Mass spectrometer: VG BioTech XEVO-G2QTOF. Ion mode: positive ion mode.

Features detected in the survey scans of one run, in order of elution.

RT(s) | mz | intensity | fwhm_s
380 | 707.382 | 2.5e2 | 2
380 | 295.220 | 2.1e2 | 2
380 | 197.153 | 1.4e2 | 7
380 | 102.033 | 1.2e2 | 3
380 | 135.117 | 1.1e2 | 8
381 | 186.957 | 1.7e2 | 4
381 | 158.004 | 1.6e2 | 2
381 | 634.314 | 1.2e2 | 1
381 | 130.051 | 1.2e2 | 2
381 | 182.985 | 1.6e2 | 3
381 | 163.039 | 3.4e2 | 3
381 | 609.176 | 1.4e2 | 3
381 | 110.020 | 3.1e2 | 2
381 | 623.204 | 1.5e2 | 2
382 | 510.180 | 2.0e2 | 1
382 | 91.503 | 1.1e2 | 1
382 | 223.989 | 2.8e2 | 1
382 | 153.127 | 2.6e2 | 7
382 | 537.184 | 2.3e2 | 2
382 | 169.122 | 1.9e2 | 2
382 | 111.520 | 2.4e2 | 1
382 | 190.959 | 1.1e2 | 2
382 | 182.961 | 1.2e2 | 2
383 | 499.236 | 2.3e2 | 2
383 | 516.251 | 3.7e2 | 3
383 | 139.988 | 1.7e2 | 2
383 | 171.992 | 1.3e2 | 4
383 | 149.931 | 1.3e2 | 2
383 | 609.159 | 1.3e2 | 1
383 | 567.165 | 1.7e2 | 1
383 | 483.205 | 2.5e2 | 1
383 | 158.004 | 2.4e2 | 1
383 | 513.209 | 1.2e2 | 1
383 | 130.965 | 2.3e2 | 2
383 | 567.159 | 1.6e2 | 3
383 | 112.518 | 1.4e2 | 6
383 | 151.034 | 1.3e2 | 3
383 | 544.292 | 3.6e2 | 3
383 | 530.201 | 3.0e2 | 1
383 | 295.224 | 2.8e2 | 2
383 | 113.017 | 1.2e2 | 2
384 | 449.105 | 2.7e2 | 1
384 | 90.506 | 2.1e2 | 3
384 | 135.116 | 1.3e2 | 2
384 | 182.982 | 1.2e2 | 2
384 | 481.224 | 4.2e2 | 4
384 | 499.227 | 2.5e2 | 2
384 | 184.983 | 2.1e2 | 1
384 | 147.932 | 2.1e2 | 1
384 | 197.151 | 1.9e2 | 3
384 | 209.153 | 1.6e2 | 2
384 | 223.171 | 1.1e2 | 3
384 | 546.236 | 2.4e2 | 2
384 | 465.228 | 2.2e2 | 3
384 | 139.112 | 1.1e2 | 1
384 | 530.209 | 3.4e2 | 3
384 | 190.954 | 2.1e2 | 3
384 | 188.957 | 1.7e2 | 2
384 | 449.116 | 1.4e2 | 1
384 | 141.983 | 1.3e2 | 3
384 | 224.170 | 1.2e2 | 2
384 | 712.249 | 1.2e2 | 3
384 | 516.265 | 4.4e2 | 1
384 | 481.238 | 1.2e2 | 2
384 | 186.982 | 1.4e2 | 1
384 | 717.331 | 1.1e2 | 5
385 | 537.189 | 3.0e2 | 2
385 | 515.229 | 2.7e2 | 2
385 | 184.986 | 1.9e2 | 2
385 | 566.229 | 1.8e2 | 2
385 | 655.264 | 1.8e2 | 3
385 | 154.990 | 1.4e2 | 6
385 | 94.044 | 1.9e2 | 1
385 | 689.330 | 1.5e2 | 1
385 | 325.103 | 1.4e2 | 1
385 | 673.289 | 3.7e2 | 2
385 | 517.259 | 2.8e2 | 3
385 | 128.950 | 2.7e2 | 4
385 | 130.049 | 1.8e2 | 3
385 | 171.145 | 1.2e2 | 3
385 | 655.290 | 1.2e2 | 1
385 | 654.276 | 4.5e2 | 2
385 | 297.627 | 2.4e2 | 1
385 | 654.265 | 3.7e2 | 2
385 | 537.177 | 2.0e2 | 3
385 | 690.304 | 1.7e2 | 2
385 | 125.060 | 1.5e2 | 4
385 | 499.240 | 1.4e2 | 2
386 | 529.199 | 3.0e2 | 4
386 | 710.256 | 2.9e2 | 4
386 | 626.265 | 1.2e2 | 1
386 | 160.099 | 1.1e2 | 3
386 | 689.306 | 3.7e2 | 1
386 | 276.625 | 2.7e2 | 4
386 | 595.242 | 2.1e2 | 3
387 | 112.020 | 2.5e2 | 4
387 | 158.000 | 2.0e2 | 3
387 | 171.993 | 1.5e2 | 3
387 | 182.959 | 1.3e2 | 4
387 | 149.130 | 1.2e2 | 4
387 | 297.630 | 2.4e2 | 2
388 | 536.250 | 1.6e2 | 4
389 | 169.977 | 2.2e2 | 4
389 | 555.173 | 1.9e2 | 3
389 | 609.163 | 1.2e2 | 3
389 | 112.013 | 1.2e2 | 4
389 | 203.181 | 2.8e2 | 4
389 | 171.149 | 1.6e2 | 3
389 | 171.138 | 1.6e2 | 3
389 | 589.211 | 1.5e2 | 2
389 | 199.181 | 1.2e2 | 1
389 | 838.456 | 1.2e2 | 4
389 | 555.195 | 1.8e2 | 2
389 | 90.505 | 1.8e2 | 5
389 | 674.209 | 1.6e2 | 1
389 | 89.504 | 1.6e2 | 4
389 | 517.225 | 1.5e2 | 5
390 | 182.982 | 1.5e2 | 3
390 | 562.329 | 1.3e2 | 1
390 | 554.253 | 2.8e2 | 1
390 | 190.958 | 1.8e2 | 1
390 | 130.963 | 1.6e2 | 4
390 | 130.008 | 1.2e2 | 2
390 | 709.379 | 1.1e2 | 1
390 | 618.312 | 3.1e2 | 1
390 | 553.259 | 2.6e2 | 2
390 | 111.522 | 2.1e2 | 2
390 | 295.230 | 1.7e2 | 4
390 | 223.166 | 1.1e2 | 2
390 | 830.390 | 1.8e2 | 1
390 | 90.508 | 1.2e2 | 1
391 | 224.166 | 2.4e2 | 2
391 | 130.049 | 1.7e2 | 1
391 | 611.217 | 1.4e2 | 3
391 | 529.189 | 1.3e2 | 1
391 | 554.263 | 1.3e2 | 1
391 | 186.956 | 1.9e2 | 3
391 | 171.150 | 1.4e2 | 2
391 | 149.929 | 1.4e2 | 1
392 | 184.987 | 2.8e2 | 2
392 | 449.111 | 2.6e2 | 3
392 | 277.213 | 1.4e2 | 2
392 | 565.229 | 1.2e2 | 1
392 | 554.251 | 1.1e2 | 2
392 | 153.128 | 3.0e2 | 5
392 | 203.178 | 2.5e2 | 2
392 | 525.279 | 1.3e2 | 3
392 | 565.213 | 2.6e2 | 3
392 | 449.326 | 2.3e2 | 3
392 | 620.328 | 1.7e2 | 3
392 | 111.519 | 1.4e2 | 2
392 | 449.315 | 1.9e2 | 2
393 | 110.020 | 3.4e2 | 2
393 | 130.008 | 1.3e2 | 2
393 | 163.038 | 3.2e2 | 10
393 | 156.991 | 1.5e2 | 5
393 | 94.045 | 1.2e2 | 9
393 | 197.155 | 2.7e2 | 1
393 | 199.171 | 1.8e2 | 1
393 | 188.957 | 1.2e2 | 1
393 | 182.983 | 1.2e2 | 3
393 | 90.505 | 2.2e2 | 2
393 | 623.182 | 2.2e2 | 1
394 | 102.034 | 2.0e2 | 2
394 | 112.517 | 1.5e2 | 2
394 | 139.988 | 1.9e2 | 2
394 | 165.982 | 1.4e2 | 3
394 | 169.978 | 1.8e2 | 3
394 | 190.956 | 1.2e2 | 4
394 | 618.310 | 1.1e2 | 3
396 | 325.594 | 2.8e2 | 5
396 | 287.596 | 2.5e2 | 5
396 | 565.146 | 1.7e2 | 5
396 | 609.163 | 1.2e2 | 6
396 | 324.094 | 3.5e2 | 6
396 | 556.257 | 3.4e2 | 5
396 | 308.112 | 2.0e2 | 4
396 | 304.576 | 1.9e2 | 5
396 | 113.018 | 1.1e2 | 6
396 | 326.581 | 1.1e2 | 6
397 | 333.087 | 2.7e2 | 6
397 | 510.185 | 2.1e2 | 5
397 | 544.222 | 1.6e2 | 5
397 | 147.934 | 1.4e2 | 5
397 | 334.078 | 1.3e2 | 4
397 | 1060.342 | 1.3e2 | 4
399 | 332.085 | 1.2e2 | 6
400 | 521.271 | 1.3e2 | 3
400 | 293.206 | 1.4e2 | 4
400 | 183.139 | 1.2e2 | 7
400 | 128.949 | 1.4e2 | 5
401 | 203.180 | 2.2e2 | 4
401 | 149.132 | 1.6e2 | 2
401 | 195.992 | 1.1e2 | 2
401 | 494.182 | 2.2e2 | 2
401 | 192.138 | 1.3e2 | 2
402 | 249.186 | 4.1e2 | 3
402 | 130.050 | 1.2e2 | 3
402 | 537.243 | 1.1e2 | 1
402 | 186.957 | 2.2e2 | 3
